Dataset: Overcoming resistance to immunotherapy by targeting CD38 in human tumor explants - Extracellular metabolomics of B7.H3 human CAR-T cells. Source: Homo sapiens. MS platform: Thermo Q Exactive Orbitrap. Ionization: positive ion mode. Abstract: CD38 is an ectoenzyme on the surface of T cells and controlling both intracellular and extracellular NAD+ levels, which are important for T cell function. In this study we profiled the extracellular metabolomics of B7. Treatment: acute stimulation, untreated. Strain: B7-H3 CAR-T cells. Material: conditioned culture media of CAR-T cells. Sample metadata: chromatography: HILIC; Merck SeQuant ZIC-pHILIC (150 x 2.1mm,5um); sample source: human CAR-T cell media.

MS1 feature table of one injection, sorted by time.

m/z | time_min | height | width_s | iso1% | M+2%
366.822 | 18.19 | 1.1e6 | 13 | - | -
450.805 | 18.19 | 9.8e5 | 13 | - | -
144.922 | 18.19 | 8.8e5 | 13 | - | -
284.876 | 18.19 | 8.8e5 | 12 | - | -
510.743 | 18.19 | 8.5e5 | 13 | - | -
472.787 | 18.19 | 8.4e5 | 10 | - | -
558.831 | 18.19 | 8.1e5 | 13 | - | -
512.806 | 18.19 | 6.5e5 | 12 | - | -
596.788 | 18.19 | 5.3e5 | 10 | - | -
578.751 | 18.19 | 5.1e5 | 10 | - | -
550.736 | 18.19 | 4.6e5 | 12 | - | -
618.769 | 18.19 | 4.4e5 | 9 | - | -
680.769 | 18.19 | 4.0e5 | 9 | - | -
284.838 | 18.21 | 1.6e6 | 15 | - | -
444.771 | 18.21 | 9.0e5 | 13 | - | -
244.884 | 18.21 | 5.1e5 | 13 | - | -
428.821 | 18.21 | 4.2e5 | 13 | - | -
80.954 | 18.23 | 8.5e5 | 19 | - | -
404.778 | 18.25 | 1.2e6 | 14 | - | -
298.814 | 18.27 | 2.2e6 | 15 | - | -
338.806 | 18.27 | 1.6e6 | 15 | - | -
340.804 | 18.27 | 4.8e5 | 13 | - | -
488.761 | 18.27 | 4.2e5 | 14 | - | -
344.840 | 18.27 | 4.2e5 | 13 | - | -
216.868 | 18.29 | 2.2e6 | 15 | - | -
382.796 | 18.29 | 6.6e5 | 14 | - | -
96.928 | 18.31 | 1.0e6 | 20 | - | -
300.812 | 18.31 | 5.9e5 | 15 | - | -
218.866 | 18.31 | 5.0e5 | 15 | - | -
210.089 | 18.41 | 4.9e5 | 24 | - | -
250.051 | 18.43 | 2.7e6 | 27 | - | -
360.170 | 18.54 | 9.6e5 | 30 | 31 | -
124.087 | 18.58 | 1.7e6 | 5 | - | -
146.081 | 18.75 | 1.1e6 | 86 | - | -
544.247 | 18.75 | 4.1e5 | 71 | - | -
171.113 | 18.77 | 2.3e6 | 56 | - | -
130.159 | 18.77 | 1.9e6 | 112 | - | -
146.165 | 18.77 | 8.0e5 | 111 | - | -
396.849 | 18.77 | 4.8e5 | 22 | - | -
202.180 | 18.79 | 4.4e5 | 111 | - | -
